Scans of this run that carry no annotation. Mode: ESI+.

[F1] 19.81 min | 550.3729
m_z: [125.007,183.997,184.982,186.052,530.434,532.354,533.267]
int: [2,89,30,19,4,100,5]

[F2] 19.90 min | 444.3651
m_z: [145.022,247.201,255.115,265.287,269.252,280.694,283.277,352.322,367.220,368.120,381.297,385.261,386.260,399.136,426.289,427.273,429.233,444.367]
int: [16,3,3,13,4,7,8,3,20,8,6,35,7,3,7,6,17,100]

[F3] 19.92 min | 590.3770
m_z: [184.039,367.220,389.392,449.345,460.400,530.366,531.284,532.376,572.358,573.401]
int: [100,2,3,2,2,2,3,2,97,12]

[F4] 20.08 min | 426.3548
m_z: [109.118,144.085,157.088,227.088,241.085,247.236,255.149,265.273,269.187,283.178,284.216,297.236,311.265,325.206,367.259,368.373,408.208,409.405]
int: [4,3,8,6,14,16,11,20,18,21,6,27,15,9,100,21,8,4]

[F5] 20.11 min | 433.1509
m_z: [210.955,215.127,223.042,239.285,245.017,271.171,279.039,289.072,319.003,320.904,322.957,335.120,377.036,378.043,391.179,415.183,416.207,417.260]
int: [4,5,7,4,7,13,24,5,4,58,25,95,100,9,5,14,7,5]

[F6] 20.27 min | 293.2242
m_z: [124.142,138.077,164.115,183.116,197.057,201.143,209.111,211.086,221.094,223.175,225.168,236.152,237.130,250.213,251.113,265.065,275.118,276.215]
int: [10,11,17,12,11,14,19,19,100,17,10,78,20,44,19,11,16,13]

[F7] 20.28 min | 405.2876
m_z: [159.116,162.136,176.151,214.165,270.231,271.232,284.207,285.247,293.225,294.228,295.231,311.234,312.238,313.242,330.247,331.251,387.278,405.288]
int: [1,1,1,1,1,2,1,1,2,2,5,3,5,15,1,3,1,100]

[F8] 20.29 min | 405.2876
m_z: [227.176,228.074,229.152,269.200,270.169,271.185,284.259,285.168,293.184,294.176,295.153,311.192,312.178,313.202,330.292,331.200,386.226,387.236]
int: [3,4,6,10,14,18,5,8,14,20,31,32,66,100,4,10,11,64]

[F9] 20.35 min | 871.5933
m_z: [184.015,469.925,493.092,533.273,545.188,567.305,589.326,685.690,686.684,691.790,768.385,769.551,777.435,797.491,811.639,827.632,853.674,854.577]
int: [5,5,5,4,15,11,5,7,100,4,4,4,10,19,6,6,25,12]

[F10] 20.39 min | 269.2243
m_z: [135.121,145.098,149.054,159.056,161.197,167.182,173.202,185.132,187.016,195.162,199.186,201.023,213.065,227.174,233.160,241.178,251.141,251.942]
int: [6,7,6,12,5,6,8,14,9,5,16,5,15,19,17,11,100,5]

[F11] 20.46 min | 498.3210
m_z: [104.106,105.110,155.009,161.951,184.072,185.076,186.076,286.830,350.105,357.298,391.241,421.188,437.218,480.332]
int: [64,25,16,2,100,39,35,3,2,36,2,2,2,16]

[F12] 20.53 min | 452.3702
m_z: [207.196,255.130,269.195,273.217,281.142,283.259,291.299,295.216,297.121,309.355,311.189,323.256,389.289,393.255,407.448,417.346,434.274,435.265]
int: [40,49,51,87,50,45,100,53,59,37,58,48,90,70,59,39,99,100]

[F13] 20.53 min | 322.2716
m_z: [93.868,98.115,121.043,124.938,128.100,188.150,188.168,198.807,202.133,212.151,218.173,230.160,237.221,248.172,304.234,322.270]
int: [3,3,2,3,2,6,3,3,5,6,2,17,2,3,4,100]

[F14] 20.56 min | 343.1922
m_z: [167.122,211.218,231.164,243.190,251.214,255.128,265.232,269.154,283.087,284.004,295.195,298.183,302.204,307.203,313.018,325.346,326.290,326.947]
int: [6,11,15,19,9,7,10,38,37,32,7,20,12,18,12,100,37,10]

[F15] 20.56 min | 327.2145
m_z: [98.984,174.991,327.215]
int: [4,1,100]

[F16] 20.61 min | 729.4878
m_z: [327.251,351.225,352.227,425.226,670.355,711.524]
int: [7,100,5,33,4,11]

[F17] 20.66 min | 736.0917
m_z: [172.111,184.011,185.003,186.059,349.187,350.191,551.469,676.052,677.095,678.522,718.040,719.052]
int: [18,100,16,2,7,3,2,99,3,2,34,12]

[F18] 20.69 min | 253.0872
m_z: [138.118,139.059,151.118,153.094,156.036,178.128,179.045,180.141,192.926,194.136,195.063,196.115,207.162,210.228,211.044,217.190,235.117,236.114]
int: [31,4,4,4,6,16,4,4,9,4,14,82,5,4,29,6,100,46]

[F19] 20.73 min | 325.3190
m_z: [137.044,193.183,211.143,233.199,251.179,253.057,263.184,265.097,267.113,268.148,278.206,279.259,280.191,289.292,293.164,294.296,307.191,308.139]
int: [11,6,11,7,16,5,6,21,20,7,7,20,100,10,8,12,90,26]

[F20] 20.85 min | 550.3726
m_z: [104.106,105.110,184.072,185.076,186.076,532.363,550.374]
int: [45,13,100,35,21,9,17]

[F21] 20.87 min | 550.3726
m_z: [183.987,185.011,186.085,530.406,532.353,533.261]
int: [15,6,4,3,100,4]

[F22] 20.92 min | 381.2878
m_z: [189.111,190.168,203.121,204.182,205.099,245.230,246.239,247.175,261.200,269.147,270.238,271.187,287.179,288.189,289.178,307.233,361.273,363.225]
int: [4,4,4,4,4,3,4,5,4,9,7,21,21,27,80,6,4,100]

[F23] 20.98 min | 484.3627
m_z: [104.107,105.110,106.110,124.999,184.072,185.076,186.076,484.361]
int: [100,36,5,2,13,6,4,88]

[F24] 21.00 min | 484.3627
m_z: [104.054,105.108,106.036,184.144,341.191,351.230,407.688,409.247,410.234,411.260,421.333,423.264,424.227,425.254,426.253,439.248,466.313,467.271]
int: [100,36,12,4,12,6,4,4,30,7,8,14,5,14,10,7,22,18]

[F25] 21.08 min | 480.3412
m_z: [104.034,125.086,180.933,184.038,240.025,240.875,272.960,273.966,293.150,339.269,417.226,420.294,421.231,422.266,435.337,462.234,463.291,480.335]
int: [28,2,16,6,26,2,3,1,1,12,2,1,3,1,2,36,2,100]

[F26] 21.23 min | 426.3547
m_z: [156.974,167.115,213.067,227.057,241.114,247.253,255.053,265.129,269.088,283.096,297.110,311.200,325.225,367.250,368.249,381.189,408.219,409.260]
int: [4,3,3,3,7,10,12,21,16,21,14,12,3,100,4,3,5,2]

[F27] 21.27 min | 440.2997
m_z: [266.282,267.286,268.289,284.293,285.296,286.300,365.262,366.265,422.290,440.300]
int: [66,35,100,15,11,33,2,9,6,2]

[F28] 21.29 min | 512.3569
m_z: [184.011,184.970,185.989,439.406,492.401,494.354,495.322]
int: [17,8,5,11,4,100,8]

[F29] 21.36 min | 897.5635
m_z: [184.072,274.955,284.293,292.965,299.985,317.997,330.980,417.234,460.264,515.199,522.218,533.207,540.231,553.214,558.239,571.224,793.459,811.470]
int: [38,14,17,14,10,16,46,12,14,19,14,12,48,15,24,100,22,19]

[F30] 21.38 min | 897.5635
m_z: [399.279,417.191,460.236,461.156,522.341,583.298,596.070,614.280,682.565,712.668,714.325,805.660,836.491,837.802,838.642,854.543,879.548,880.839]
int: [3,14,100,2,3,43,3,22,4,16,3,3,56,3,3,14,11,3]

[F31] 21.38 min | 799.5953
m_z: [104.106,124.999,179.932,184.072,350.084,402.230,421.206,457.217,498.225,504.169,509.720,517.535,519.222,535.036,537.209,590.979,657.297,664.127]
int: [29,4,4,100,4,9,45,5,38,5,5,4,12,4,5,4,4,5]

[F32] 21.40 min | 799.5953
m_z: [184.018,283.249,421.272,498.320,519.166,520.311,524.600,527.369,659.150,695.611,725.381,738.553,739.521,740.359,741.449,769.753,781.470,782.363]
int: [16,10,17,16,100,16,11,9,8,13,21,33,26,16,17,10,38,19]

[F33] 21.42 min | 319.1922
m_z: [150.990,164.118,193.132,209.165,221.219,233.235,245.088,259.106,260.166,262.305,269.290,273.271,276.203,277.156,283.265,300.254,301.313,302.218]
int: [39,12,8,15,29,10,11,23,10,23,11,11,13,10,23,14,100,21]

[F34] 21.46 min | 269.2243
m_z: [123.090,131.047,137.119,157.011,171.067,173.167,185.069,187.106,195.080,199.111,201.157,209.138,213.065,223.250,227.097,233.185,241.131,251.132]
int: [5,4,5,11,25,5,27,10,6,29,10,7,16,17,13,14,13,100]

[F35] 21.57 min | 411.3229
m_z: [203.204,216.988,219.136,231.123,247.126,259.168,285.088,287.167,299.189,301.161,311.199,315.259,327.268,351.271,355.227,365.276,393.271,394.326]
int: [9,100,6,9,6,11,6,7,10,18,6,6,8,7,8,27,50,6]

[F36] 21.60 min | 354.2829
m_z: [103.075,163.133,205.065,285.008,308.954]
int: [100,7,4,34,4]

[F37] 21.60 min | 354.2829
m_z: [103.025,175.116,199.078,209.163,223.210,225.143,245.215,251.236,255.095,261.214,262.256,263.142,264.225,266.996,319.306,336.296,337.239]
int: [100,65,2,2,3,2,9,2,4,2,2,13,2,20,2,9,44]

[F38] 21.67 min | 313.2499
m_z: [159.011,173.042,185.031,187.109,199.145,201.078,211.043,213.081,215.082,225.206,227.136,229.146,239.117,253.125,257.150,271.193,281.211,295.150]
int: [8,7,4,5,6,11,6,8,17,4,4,8,5,6,4,5,4,100]

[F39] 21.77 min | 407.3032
m_z: [202.170,203.123,215.171,216.202,217.158,229.209,230.216,295.258,296.228,297.219,313.212,314.244,315.249,325.223,333.226,361.321,388.345,389.300]
int: [6,8,7,8,8,6,5,7,10,29,23,49,100,13,10,7,6,80]

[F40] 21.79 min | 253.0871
m_z: [97.959,138.078,139.173,154.083,165.091,178.088,179.134,193.143,194.064,195.017,196.180,197.137,207.175,209.126,210.860,217.168,235.127,236.154]
int: [6,36,5,3,3,28,6,8,7,19,88,4,5,2,28,5,100,40]

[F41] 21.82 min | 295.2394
m_z: [139.101,161.161,169.120,173.194,179.146,185.139,199.089,203.099,211.123,213.108,225.219,227.067,237.292,239.160,253.140,267.220,277.194,278.141]
int: [4,8,3,4,4,10,12,25,12,22,9,6,5,19,15,5,100,7]

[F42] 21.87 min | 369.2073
m_z: [123.071,147.158,175.080,233.247,241.177,257.210,263.249,277.188,281.297,295.187,308.235,309.214,310.860,327.036,333.224,351.327,352.308,369.207]
int: [12,18,11,9,11,9,8,22,11,34,10,38,15,46,10,100,20,72]

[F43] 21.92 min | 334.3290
m_z: [89.090,107.033,149.083,152.174,159.074,169.166,215.121,225.178,236.220,243.170,262.169,274.201,275.014,277.256,289.246,291.359,316.379,317.355]
int: [7,67,4,6,5,7,5,9,5,15,5,12,4,14,100,8,17,20]

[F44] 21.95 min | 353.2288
m_z: [123.075,137.014,151.133,179.194,181.174,195.037,243.241,261.208,265.196,279.218,293.135,295.216,297.187,301.235,311.291,317.302,335.167,336.268]
int: [5,4,8,7,4,4,12,28,7,34,13,5,4,7,5,8,100,51]

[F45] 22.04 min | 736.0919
m_z: [183.992,184.964,185.967,719.018,719.998]
int: [56,11,2,100,3]

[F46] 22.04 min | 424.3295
m_z: [95.085,106.931,109.099,137.073,222.811,310.308,331.342,353.350,365.265]
int: [35,30,33,24,25,74,26,100,55]

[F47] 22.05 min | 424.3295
m_z: [113.095,225.167,230.272,294.322,295.207,301.213,333.216,339.365,350.341,361.247,364.055,365.305,366.358,367.199,379.350,389.277,406.239,407.283]
int: [4,3,4,8,18,7,4,5,4,4,11,22,10,7,7,11,39,100]

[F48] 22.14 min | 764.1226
m_z: [183.960,184.958,433.240,479.219,578.534,579.610,623.452,640.616,679.543,690.239,704.482,705.585,706.527,712.809,719.289,745.473,746.507,749.115]
int: [72,14,6,7,7,29,100,9,10,7,12,13,7,7,24,25,37,6]

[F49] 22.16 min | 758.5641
m_z: [183.973,280.883,353.290,354.206,355.200,427.145,428.386,429.229,503.158,564.403,575.487,699.436,740.619,741.405]
int: [100,7,14,22,6,4,10,4,4,4,2,7,7,3]

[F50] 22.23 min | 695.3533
m_z: [183.972,365.070,548.465,552.378,561.354,571.407,575.424,593.188,597.397,634.022,635.169,636.437,637.525,651.223,662.685,666.176,676.845,677.503]
int: [100,15,15,11,11,45,12,13,47,14,25,17,14,13,16,13,69,87]

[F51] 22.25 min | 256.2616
m_z: [88.091,100.069,102.118,110.078,128.134,135.002,140.060,156.162,172.146,179.066,183.122,196.217,197.160,199.152,220.238,238.224,239.227,256.265]
int: [22,8,27,8,10,7,6,6,12,9,7,26,6,7,6,100,29,41]

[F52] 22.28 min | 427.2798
m_z: [111.039,128.972,247.302,265.293,269.102,283.224,284.245,287.151,297.171,298.159,311.243,324.373,353.274,367.246,368.321,369.107,409.312,410.418]
int: [6,16,5,14,100,7,7,31,6,5,7,18,18,99,37,9,16,5]

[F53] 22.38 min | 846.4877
m_z: [184.018,210.205,283.238,659.474,660.395,661.647,662.328,672.552,720.889,785.625,786.590,787.453,788.595,794.436,798.106,810.506,828.574,829.707]
int: [22,6,3,7,3,100,3,3,2,4,3,4,3,3,2,4,19,9]

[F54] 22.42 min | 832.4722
m_z: [184.029,195.009,196.065,355.060,478.259,501.179,503.218,513.948,546.436,576.227,647.629,659.435,660.485,691.563,772.443,773.446,814.632,815.645]
int: [17,22,32,27,6,5,8,10,9,9,100,16,8,9,20,24,56,14]

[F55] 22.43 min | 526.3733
m_z: [141.069,142.072,159.080,184.072,185.076,227.045,228.049,239.045,240.049,284.111,337.022,338.025,393.083,394.088,413.053,414.056,469.115,470.118]
int: [7,5,4,10,4,7,4,26,22,4,9,7,3,5,6,14,20,100]

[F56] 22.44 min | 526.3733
m_z: [184.025,185.003,185.999,414.107,469.131,470.101,471.013,507.389,508.368]
int: [28,11,8,2,21,100,4,4,38]

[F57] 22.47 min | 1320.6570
m_z: [526.366,612.494,684.151,736.441,738.698,780.596,784.564,795.479,1059.047,1059.891,1063.615,1064.469,1070.792,1180.915,1191.489,1215.373,1235.221,1246.893]
int: [24,33,16,28,27,68,33,43,36,53,34,100,52,80,49,18,18,89]

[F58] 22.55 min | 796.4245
m_z: [184.002,549.273,551.507,593.361,594.224,655.653,659.311,660.342,666.553,711.323,735.265,736.412,737.433,738.581,753.525,765.159,778.538,779.513]
int: [32,11,16,16,17,53,29,38,16,24,15,79,42,15,22,14,100,26]

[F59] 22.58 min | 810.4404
m_z: [174.119,184.016,526.287,625.594,627.671,659.338,660.421,669.650,707.282,723.519,725.581,750.585,751.614,758.607,765.650,774.447,792.553,793.369]
int: [28,100,8,79,13,18,14,13,11,10,8,66,55,15,10,10,51,24]

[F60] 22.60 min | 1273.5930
m_z: [469.229,525.151,581.223,637.255,638.140]
int: [3,16,39,100,3]

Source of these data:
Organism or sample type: Mus musculus
This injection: material: lung; method: LC-MS/MS lipidomics, HSS T3 column, Velos Orbitrap, positive mode; strain: C57BL/6J
Project: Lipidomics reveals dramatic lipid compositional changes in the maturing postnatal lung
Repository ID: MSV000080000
